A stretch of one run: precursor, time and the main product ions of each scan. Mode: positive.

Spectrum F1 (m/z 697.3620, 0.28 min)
165.071  101
209.171  113
323.325  638
339.971  439
407.227  121
414.307  216
508.429  100
512.547  319
513.485  115
536.090  139
552.750  160
608.059  148
609.390  141
613.324  163
626.237  101
636.981  111
638.985  100
652.501  165
653.276  105
654.452  434
670.239  240
671.389  287
675.222  139
676.274  245
679.019  876
679.775  297
680.439  999
681.201  104

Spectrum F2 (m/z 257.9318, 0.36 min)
62.032  57
88.080  191
96.894  144
109.112  57
115.950  60
138.104  63
139.138  151
142.973  86
154.135  84
163.152  146
196.202  92
197.064  104
198.220  70
199.236  98
202.174  122
212.192  345
216.021  555
217.023  670
221.080  121
223.199  405
226.174  301
234.862  251
239.210  271
240.250  563
241.223  999
242.732  114
254.961  59

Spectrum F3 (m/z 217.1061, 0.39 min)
85.053  46
111.133  56
123.099  37
125.035  67
154.960  999
157.005  121
157.948  65
161.196  60
170.809  102
172.985  818
173.851  43
175.990  169
188.948  33
199.026  675

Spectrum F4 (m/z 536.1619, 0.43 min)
128.953  62
147.065  182
149.044  348
221.083  93
223.063  71
281.051  999
299.060  538
302.847  48
326.963  117
341.017  187
344.976  73
359.028  70
415.036  403
462.805  46

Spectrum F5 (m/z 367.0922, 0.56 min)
138.132  32
150.116  39
190.133  45
237.066  48
243.017  62
263.213  30
277.880  33
290.736  46
305.716  31
309.044  999
323.113  65
324.867  30
326.909  49
331.380  53
336.982  41
340.136  379
340.827  70
349.264  500
350.252  108

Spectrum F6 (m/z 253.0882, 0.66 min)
121.092  38
133.084  57
135.095  74
146.892  60
151.065  53
155.144  40
157.099  33
163.163  68
164.979  44
175.040  52
176.979  45
191.128  90
193.028  190
195.032  145
197.182  40
207.230  64
209.154  45
211.096  98
212.018  37
218.140  66
225.074  37
235.261  999

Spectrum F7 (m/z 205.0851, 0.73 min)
123.003  34
133.050  72
144.014  54
146.978  107
149.031  107
160.859  85
163.098  443
164.016  999
165.074  84
176.952  80
187.015  216
187.933  311

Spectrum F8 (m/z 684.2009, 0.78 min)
221.053  62
284.807  44
341.078  194
355.148  219
371.953  39
428.144  57
429.148  999
467.568  64
499.453  35
538.100  45
552.643  47
567.521  94
598.905  60
602.108  32
603.054  34
624.093  48
626.431  77
627.191  32
639.945  67
642.601  40
644.978  41
653.627  33
654.694  51
658.735  64
661.958  32
666.057  219
666.867  83
667.750  77

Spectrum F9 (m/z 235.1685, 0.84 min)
67.012  61
95.069  73
101.069  70
107.087  70
121.021  39
122.988  35
128.976  207
135.044  62
137.073  99
149.038  65
173.136  151
175.037  267
176.100  51
179.125  443
180.206  69
193.121  145
193.944  62
194.862  39
208.173  57
217.173  999

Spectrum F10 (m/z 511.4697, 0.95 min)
101.056  62
128.991  194
245.238  63
311.338  999
325.217  80
329.379  250
372.308  115
374.112  130
391.258  75
410.000  141
426.003  258
426.844  118
429.044  82
430.256  161
441.007  85
447.849  75
448.963  154
450.105  84
451.233  108
453.215  68
467.038  277
468.021  115
473.673  104
481.260  270
484.931  162
493.163  339
494.153  147
502.759  226

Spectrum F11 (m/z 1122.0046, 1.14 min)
841.453  307
949.702  250
972.770  227
1021.253  141
1036.806  151
1039.851  299
1042.737  180
1077.154  168
1078.162  186
1097.081  138
1099.917  999
1103.568  122
1104.678  215
1108.417  227
1110.477  781

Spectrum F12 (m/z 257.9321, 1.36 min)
117.063  46
137.133  61
138.175  122
166.124  402
195.119  97
198.050  681
198.912  100
213.103  164
222.993  511
229.228  141
230.165  171
234.779  88
240.246  999
241.292  731

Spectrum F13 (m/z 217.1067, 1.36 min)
83.112  38
111.017  68
149.161  33
154.988  810
156.989  113
161.055  54
166.970  64
173.014  809
175.128  94
175.951  314
189.194  49
199.041  999
200.000  82

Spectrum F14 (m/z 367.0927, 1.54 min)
125.038  81
172.201  34
207.031  35
209.180  34
215.124  55
245.272  93
250.779  46
268.255  48
307.084  77
308.944  999
320.288  52
323.275  57
331.219  71
340.144  463
349.105  234
350.276  59

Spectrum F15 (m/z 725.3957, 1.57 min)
351.397  999
423.304  95
441.186  91
479.288  110
584.869  153
593.227  480
605.456  110
627.576  303
630.082  166
638.090  314
639.667  509
640.298  203
640.963  382
642.491  150
646.083  137
649.953  375
665.834  120
669.392  203
680.883  376
681.889  365
682.781  277
689.496  292
690.605  122
697.397  120
703.449  136
707.159  760
708.078  230
717.111  162

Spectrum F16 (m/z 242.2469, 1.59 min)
99.057  38
104.957  43
108.995  86
112.124  72
125.168  80
128.957  94
132.974  117
135.070  50
136.004  109
157.039  99
160.863  95
162.866  51
181.143  88
183.075  107
184.085  151
185.148  77
186.118  175
197.873  999
199.179  70
200.955  187
206.207  264
207.174  84
208.103  60
213.209  57
217.825  173
218.809  68
224.099  808
225.141  637

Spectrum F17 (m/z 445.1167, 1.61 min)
341.025  118
363.088  64
384.894  68
386.750  32
400.918  38
426.975  150
428.411  111
429.129  999
436.897  80

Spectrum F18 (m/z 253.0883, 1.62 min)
81.114  42
93.992  59
102.999  71
121.010  87
122.953  108
127.150  45
134.999  134
137.083  75
138.043  83
146.869  96
154.072  41
161.093  61
171.084  74
173.005  108
175.072  197
176.998  196
179.116  107
183.104  60
192.936  237
194.122  57
195.017  397
197.057  56
207.066  100
208.969  102
211.008  321
217.153  530
234.997  999
235.863  97

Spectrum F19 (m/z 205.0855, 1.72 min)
104.925  98
117.003  62
119.120  47
124.116  233
133.095  114
146.923  71
149.122  274
159.016  124
161.089  163
161.926  78
163.958  999
177.132  152
178.927  64
181.964  42
187.146  421
188.111  283

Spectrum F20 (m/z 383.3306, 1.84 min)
163.174  59
175.042  158
199.091  72
209.227  83
219.262  114
221.014  66
242.924  61
245.196  58
247.288  250
257.208  61
264.054  68
268.225  84
280.343  66
282.985  95
284.946  129
295.267  72
297.057  87
300.965  111
305.253  164
321.004  250
322.994  603
323.959  195
327.154  433
330.935  61
338.951  251
339.952  70
365.210  999
366.127  339

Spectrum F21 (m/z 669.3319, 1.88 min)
165.183  52
340.053  121
343.412  42
367.744  62
385.361  154
484.524  207
492.065  87
542.995  163
555.518  82
557.478  126
579.036  69
586.974  151
606.232  69
606.988  63
608.835  38
620.914  157
622.069  109
624.444  172
625.084  148
625.996  229
631.526  93
638.996  237
645.640  149
646.851  45
647.833  142
651.097  604
652.343  999
654.320  51

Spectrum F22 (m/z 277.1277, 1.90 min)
95.131  81
109.080  64
123.162  103
139.109  62
147.062  131
151.966  58
160.953  37
165.000  116
169.152  37
174.928  69
179.127  284
181.084  51
193.107  156
195.884  38
203.114  596
217.108  72
218.197  99
219.054  46
231.261  45
232.993  60
234.156  69
234.758  43
241.175  36
241.970  50
249.122  127
252.014  91
254.872  93
259.172  999

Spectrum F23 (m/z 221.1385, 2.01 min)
105.093  269
117.089  238
118.983  500
124.937  410
128.953  999
166.954  303
167.018  308
174.962  256
217.885  279

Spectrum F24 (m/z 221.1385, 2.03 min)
62.884  48
71.073  75
112.980  68
135.125  33
137.045  31
138.019  33
159.112  78
163.147  100
165.122  156
166.998  34
175.119  116
178.102  86
179.204  240
179.940  32
203.148  999
204.032  79

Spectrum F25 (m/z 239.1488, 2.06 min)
85.088  57
97.045  63
105.090  107
109.142  49
115.018  37
123.016  68
125.020  36
133.037  205
141.025  39
142.942  33
153.011  46
155.132  48
158.972  31
161.136  111
163.143  65
165.161  45
177.112  86
178.988  56
180.961  148
193.188  245
195.062  44
195.980  60
197.028  37
197.976  204
198.851  118
203.151  173
212.149  50
221.144  999

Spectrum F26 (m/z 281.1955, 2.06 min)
104.993  264
123.117  220
134.886  169
135.052  187
164.918  280
220.888  398
236.878  247
237.795  178
246.229  608
264.240  999
266.842  183
271.823  183

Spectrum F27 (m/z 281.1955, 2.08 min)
95.035  41
97.018  38
105.035  68
115.056  42
125.030  52
142.006  42
148.035  33
150.833  50
163.103  51
175.084  34
176.185  45
183.180  30
189.175  44
197.053  44
206.145  35
207.082  46
210.182  89
211.132  75
221.170  156
225.160  30
236.959  78
239.885  40
245.191  167
246.270  351
255.993  43
263.154  999
264.255  871
265.135  115

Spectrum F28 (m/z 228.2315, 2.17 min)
96.120  78
102.113  92
111.088  79
114.100  88
114.962  137
128.058  38
129.102  55
156.191  47
164.924  32
169.181  196
179.166  33
184.193  111
186.213  111
192.226  488
203.216  58
210.209  306
211.231  999

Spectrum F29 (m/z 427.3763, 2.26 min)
110.993  112
128.981  290
185.120  80
203.118  42
269.140  999
287.178  297
297.077  54
306.904  69
315.382  248
328.858  35
342.953  47
345.054  65
367.067  60
383.001  42
383.755  56
385.962  30
391.077  35
400.773  41
408.974  207
410.203  117

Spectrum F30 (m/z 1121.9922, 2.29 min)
993.375  315
1035.783  999
1037.676  487
1067.889  668
1078.767  447
1113.268  841

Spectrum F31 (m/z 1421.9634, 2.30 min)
893.713  340
1336.458  981
1377.548  999
1404.388  331

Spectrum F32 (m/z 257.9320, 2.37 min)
100.106  55
121.103  88
135.118  167
157.161  90
187.174  120
189.077  56
194.129  132
197.165  84
198.023  236
199.058  243
203.034  117
213.193  67
217.191  178
221.183  167
223.017  262
227.900  70
230.186  215
239.267  170
240.147  436
241.200  999
241.958  68

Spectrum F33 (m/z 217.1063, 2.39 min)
83.104  112
111.033  107
128.986  46
149.088  37
155.032  837
157.080  284
157.989  283
161.075  81
173.031  999
175.921  269
189.084  72
199.131  913

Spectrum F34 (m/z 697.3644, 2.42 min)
209.179  90
248.872  144
295.117  103
310.163  69
323.339  702
340.047  172
345.261  144
391.056  64
396.278  250
480.156  94
510.392  302
512.523  140
525.908  69
556.404  85
567.410  138
577.034  80
610.546  228
611.758  67
627.610  107
636.949  95
637.774  184
653.594  220
655.330  103
667.365  300
676.556  191
679.125  330
680.303  999
688.491  414

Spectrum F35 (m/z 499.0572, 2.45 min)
123.106  171
182.116  180
207.026  165
274.808  145
304.946  85
365.972  557
367.192  83
369.046  83
379.407  184
380.920  104
384.343  103
394.769  98
401.069  112
413.854  146
417.124  526
421.452  218
438.885  854
439.815  182
441.451  110
455.106  511
456.020  145
458.852  219
468.529  391
472.901  110
477.866  172
480.779  999
481.565  386
487.368  379

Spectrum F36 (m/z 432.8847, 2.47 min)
99.021  44
141.095  149
211.063  170
225.031  88
233.191  38
275.273  124
276.305  55
293.059  50
308.175  50
312.087  54
319.016  96
320.891  700
322.044  38
322.911  525
344.180  73
345.066  73
347.959  115
362.131  47
373.028  168
375.050  134
387.266  55
388.727  121
391.984  50
398.369  49
401.045  45
407.039  104
415.222  999
416.169  261

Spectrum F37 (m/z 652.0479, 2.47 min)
175.196  32
237.108  36
328.070  80
351.114  38
369.042  53
448.986  999
516.760  30
520.478  114
532.262  31
540.135  40
542.825  31
563.027  43
566.978  158
579.335  34
591.960  40
592.778  38
607.787  139
621.841  59
622.634  50
633.536  33
634.748  48
635.474  120

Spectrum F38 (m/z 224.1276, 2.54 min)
81.999  100
93.087  94
100.125  75
113.023  65
124.868  74
126.990  163
133.146  85
138.961  51
142.083  94
178.209  423
179.028  62
182.125  440
182.958  366
196.238  273
198.928  46
206.104  644
207.206  999
208.060  213

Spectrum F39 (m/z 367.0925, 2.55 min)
111.105  41
149.158  38
164.905  64
184.917  57
241.229  43
251.145  38
265.119  56
268.999  36
291.193  33
296.248  40
307.209  63
309.063  999
313.344  32
321.231  39
323.031  36
323.890  51
331.372  62
340.183  283
340.909  38
341.979  50
349.310  191
350.247  86

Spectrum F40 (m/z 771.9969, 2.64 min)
221.023  40
295.046  58
367.684  38
401.338  37
485.522  44
497.348  43
560.274  46
568.940  113
601.131  39
612.277  33
655.893  42
658.458  41
671.214  49
674.137  999
675.165  40
684.710  33
708.182  39
709.934  43
724.733  43
737.629  45
754.243  120
755.348  35
760.489  59

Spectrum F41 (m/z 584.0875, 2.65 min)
151.016  149
248.216  132
281.288  136
287.090  109
305.833  309
316.205  113
331.354  167
460.175  137
464.311  356
464.921  183
466.414  149
486.067  580
486.703  146
499.018  106
504.972  203
523.901  225
527.518  134
530.597  110
532.876  131
538.582  101
539.386  191
540.167  464
548.303  270
555.788  226
566.125  979
567.075  989
572.350  280
575.790  999

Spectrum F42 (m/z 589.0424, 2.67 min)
195.026  69
349.279  68
416.786  54
417.876  59
427.086  999
448.931  85
460.053  110
460.894  58
463.387  60
469.333  89
488.051  91
489.054  92
491.085  248
498.963  61
500.887  95
525.401  104
527.027  60
529.074  173
530.020  60
537.692  75
545.259  151
553.108  98
554.317  180
563.190  102
571.295  505
572.057  243
577.444  155
581.127  197

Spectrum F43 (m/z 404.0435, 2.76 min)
197.042  33
231.862  39
257.109  42
262.238  36
291.088  61
302.334  46
311.772  49
314.389  40
324.237  52
325.288  107
329.710  53
340.349  33
341.138  33
343.206  52
347.243  246
348.168  82
356.039  99
357.123  90
357.984  46
359.279  181
360.310  69
368.097  59
369.264  50
372.258  60
385.219  260
386.158  999
387.168  429
392.893  48

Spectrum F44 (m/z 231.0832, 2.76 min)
149.059  14
157.086  9
159.091  7
161.096  7
173.077  7
175.015  36
175.076  8
185.069  5
189.091  16
189.116  8
203.107  14
213.091  6
231.084  999

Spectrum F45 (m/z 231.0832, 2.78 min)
127.135  89
133.117  55
147.038  40
149.009  50
159.151  84
161.049  62
171.044  36
174.986  999
184.108  56
185.188  261
187.158  105
189.203  337
196.218  75
199.194  90
203.123  205
213.064  654
213.971  88

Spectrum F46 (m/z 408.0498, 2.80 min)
304.186  289
305.170  999
306.167  177
323.335  33
363.277  31
389.265  110
390.368  293
391.275  161
399.338  710

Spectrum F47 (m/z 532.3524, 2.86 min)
319.109  39
375.171  999
431.234  885
487.296  349
532.354  52

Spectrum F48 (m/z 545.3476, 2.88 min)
235.112  33
284.226  40
347.430  31
351.270  39
354.811  33
410.445  33
435.124  35
443.501  30
489.177  46
500.529  43
501.354  52
503.786  42
509.319  42
510.376  87
526.475  108
527.527  999
528.367  287
534.104  61
536.309  201
537.030  261

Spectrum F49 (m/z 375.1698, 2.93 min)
263.046  444
319.109  999
375.172  581

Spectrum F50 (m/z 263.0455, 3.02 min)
109.121  55
123.104  67
127.081  57
137.114  36
141.114  36
149.125  117
151.049  52
153.074  46
163.151  92
165.077  56
175.112  61
179.207  43
181.125  38
189.193  100
193.078  36
195.215  41
201.079  78
203.112  101
205.151  68
207.149  103
217.181  100
219.191  37
221.184  49
227.246  100
235.109  193
244.180  324
245.163  999
246.126  107

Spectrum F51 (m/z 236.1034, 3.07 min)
97.023  142
178.091  46
218.198  130
219.118  999

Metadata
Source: Homo sapiens
Instrument: LTQ Orbitrap Velos
Method: lipidomics, positive mode
Material: Calu-3 2B4 cells
Treatment: mock infection
Time: 24 hours
Data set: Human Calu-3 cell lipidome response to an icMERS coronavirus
